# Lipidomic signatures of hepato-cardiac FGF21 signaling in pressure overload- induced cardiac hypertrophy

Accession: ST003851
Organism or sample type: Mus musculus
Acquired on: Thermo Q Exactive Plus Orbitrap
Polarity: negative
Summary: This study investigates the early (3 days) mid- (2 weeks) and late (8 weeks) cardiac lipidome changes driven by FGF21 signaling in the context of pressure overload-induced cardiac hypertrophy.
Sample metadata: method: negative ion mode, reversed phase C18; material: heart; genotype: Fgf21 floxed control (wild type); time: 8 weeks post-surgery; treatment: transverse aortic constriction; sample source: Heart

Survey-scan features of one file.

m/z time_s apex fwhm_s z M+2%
337.030 171 6.5e4 15 - -
305.023 171 6.4e4 15 - -
210.848 174 8.4e4 26 - -
176.858 176 7.1e4 5 - -
492.346 181 1.7e5 5 1 -
204.878 182 1.1e5 115 - -
210.848 182 7.8e4 12 - -
176.858 183 7.1e4 6 - -
854.520 184 7.9e4 8 - -
178.858 185 1.5e5 8 - -
176.858 185 6.7e4 5 - -
839.488 186 3.6e5 4 1 -
866.557 187 8.8e4 4 - -
366.807 189 7.4e4 34 - -
218.877 190 1.5e5 9 - -
210.848 190 8.1e4 6 - -
203.877 190 7.3e4 93 - -
815.488 191 3.1e5 4 1 19
178.977 192 9.6e4 45 - -
245.903 192 8.5e4 31 - -
219.875 193 1.7e5 101 - -
176.858 194 6.5e4 11 - -
187.888 196 4.1e5 17 - -
218.877 198 1.2e5 8 - -
180.972 199 1.4e5 30 - -
209.849 199 9.8e4 167 - -
210.848 199 9.1e4 5 - -
882.551 199 1.9e5 9 1 -
201.879 199 1.2e5 117 - -
173.881 199 1.1e5 91 - -
224.871 199 6.3e4 59 - -
332.856 200 2.3e5 112 - -
791.488 201 2.5e5 5 1 -
176.858 203 7.0e4 7 - -
834.551 203 6.9e4 9 - -
624.425 204 3.2e5 6 1 -
650.441 204 8.8e4 5 - -
767.488 206 3.4e5 4 1 -
298.157 206 1.0e5 66 - -
407.248 207 2.4e5 4 - -
207.878 207 1.8e5 172 - -
218.877 207 1.5e5 5 - -
795.503 207 6.2e4 11 - -
161.893 208 3.0e5 4 - -
176.858 208 7.2e4 6 - -
212.997 208 6.9e4 16 - -
182.856 209 1.0e5 11 - -
222.874 209 7.6e4 32 - -
794.499 210 1.2e5 8 - -
218.877 211 1.5e5 7 - -
242.828 211 6.4e4 90 - -
205.877 212 1.2e5 120 - -
179.859 212 1.1e5 75 - -
206.878 212 8.4e4 102 - -
204.940 212 4.1e5 50 - -
178.858 213 1.8e5 32 - -
177.859 213 1.6e5 175 - -
210.848 213 9.1e4 13 - -
187.888 215 4.0e5 15 - -
176.858 215 7.3e4 5 - -
633.438 216 8.3e4 4 - -
246.895 216 6.5e4 84 - -
455.146 217 1.4e5 5 - -
839.620 217 7.1e4 6 1 -
399.185 218 4.1e5 5 - -
859.589 218 2.7e5 8 1 27
461.145 218 2.2e5 5 - -
459.144 218 1.4e5 3 - -
458.145 218 1.4e5 3 - -
304.866 218 1.3e5 112 - -
460.146 218 1.2e5 3 - -
762.601 218 1.0e5 10 1 -
339.009 218 7.4e4 34 - -
473.283 218 6.8e4 11 - -
293.180 218 6.7e4 21 - -
179.856 218 6.4e4 84 - -
289.012 218 6.3e4 12 - -
353.201 218 6.1e4 29 - -
334.856 219 4.3e5 110 - -
330.858 219 3.5e5 49 - -
745.611 219 3.1e5 48 - -
180.858 219 2.3e5 180 - -
855.504 219 1.9e5 4 - -
247.892 219 1.7e5 87 - -
174.860 219 1.6e5 175 - -
236.841 219 1.1e5 115 - -
725.642 219 9.5e4 27 1 -
355.020 219 9.2e4 15 - -
210.848 219 8.1e4 9 - -
176.858 219 7.5e4 5 - -
793.504 219 7.1e4 5 - -
423.008 219 6.4e4 19 - -
397.031 219 6.2e4 35 - -
308.998 219 6.0e4 13 - -
451.039 219 6.0e4 10 - -
806.536 220 7.5e4 4 - -
604.462 221 6.5e4 4 - -
870.530 222 1.6e5 7 1 -
217.878 223 4.3e5 43 - -
178.858 223 1.7e5 8 - -
176.858 223 7.2e4 6 - -
214.851 223 6.1e4 140 - -
245.816 224 8.4e4 95 - -
580.340 224 7.6e4 3 - -
187.888 225 4.0e5 3 - -
218.877 225 1.4e5 10 - -
161.893 225 3.4e5 17 - -
210.848 227 8.6e4 8 - -
842.499 227 6.1e4 5 - -
854.536 227 6.1e4 5 - -
209.880 228 8.3e4 135 - -
638.441 230 7.0e4 6 - -
243.815 230 6.5e4 118 - -
867.519 231 3.7e5 4 1 15
218.877 231 1.3e5 16 - -
662.465 231 6.6e4 3 - -
176.858 231 6.2e4 5 - -
866.556 231 6.1e4 25 - -
843.519 232 2.4e5 6 1 19
782.478 232 1.9e5 6 1 -
854.499 233 1.5e5 7 1 18
819.519 234 3.7e5 5 1 15
905.520 234 9.5e4 5 1 -
804.520 234 6.4e4 10 - -
346.178 235 7.3e4 4 - -
564.345 235 6.7e4 4 - -
767.488 236 9.9e4 6 1 -
212.849 237 1.3e5 178 - -
880.515 238 3.4e5 6 1 -
219.878 238 2.7e5 210 - -
764.467 238 1.3e5 5 1 -
176.858 238 7.8e4 6 - -
204.940 239 4.2e5 12 - -
164.894 239 3.6e5 10 - -
241.825 240 8.9e4 100 - -
846.530 241 3.3e5 6 1 17
330.858 241 3.1e5 47 - -
210.848 241 8.4e4 12 - -
176.858 241 7.7e4 6 - -
338.858 242 2.5e5 177 - -
335.857 242 2.4e5 111 - -
247.824 242 1.2e5 110 - -
302.865 242 9.7e4 59 - -
766.483 242 7.4e4 5 - -
218.877 242 1.3e5 3 - -
823.534 242 8.0e4 7 - -
778.504 243 7.8e4 24 - -
830.499 245 1.9e5 8 1 18
210.848 246 8.2e4 15 - -
910.583 247 1.2e5 12 1 -
176.858 247 6.6e4 3 - -
881.520 248 4.2e5 5 1 18
855.504 248 1.5e5 5 - -
244.829 248 6.1e4 95 - -
869.535 249 1.0e5 5 1 28
793.503 250 8.6e4 6 - -
817.504 251 1.3e5 6 1 -
856.513 251 1.1e5 10 - -
158.081 252 3.2e5 35 - -
218.877 252 1.2e5 9 - -
226.909 252 1.2e5 64 - -
376.836 252 1.1e5 33 - -
889.536 252 7.0e4 9 - -
1021.476 252 6.9e4 5 1 -
986.523 252 6.5e4 4 - -
164.894 253 3.6e5 30 - -
795.519 253 1.7e5 5 1 -
758.478 253 1.2e5 5 1 -
182.861 254 9.6e4 171 - -
326.188 255 1.9e5 24 - -
178.858 255 1.5e5 18 - -
772.514 255 8.5e4 7 - -
717.472 255 8.4e4 6 1 -
161.888 257 7.2e4 81 - -
210.848 259 8.4e4 3 - -
761.546 260 1.0e5 5 1 -
832.515 260 7.5e4 6 1 -
652.457 261 3.2e5 6 1 -
218.877 261 1.3e5 18 - -
176.858 261 7.8e4 6 - -
333.857 262 3.8e5 111 - -
743.488 262 2.1e5 10 1 -
298.867 262 7.9e4 179 - -
183.855 264 6.1e4 30 - -
860.546 265 1.3e5 8 1 -
349.817 265 9.6e4 13 - -
1071.490 265 7.4e4 4 - -
932.424 265 6.1e4 4 - -
194.988 265 6.1e4 22 - -
417.037 265 6.0e4 13 - -
230.988 265 5.9e4 7 - -
933.423 266 1.2e5 6 1 -
884.419 266 9.4e4 5 - -
938.593 266 8.1e4 7 1 -
215.845 267 8.6e4 29 - -
228.905 267 7.3e4 35 - -
762.509 267 7.2e4 14 - -
898.562 269 3.2e5 6 1 22
734.478 270 9.7e4 4 - -
164.996 270 6.0e4 13 - -
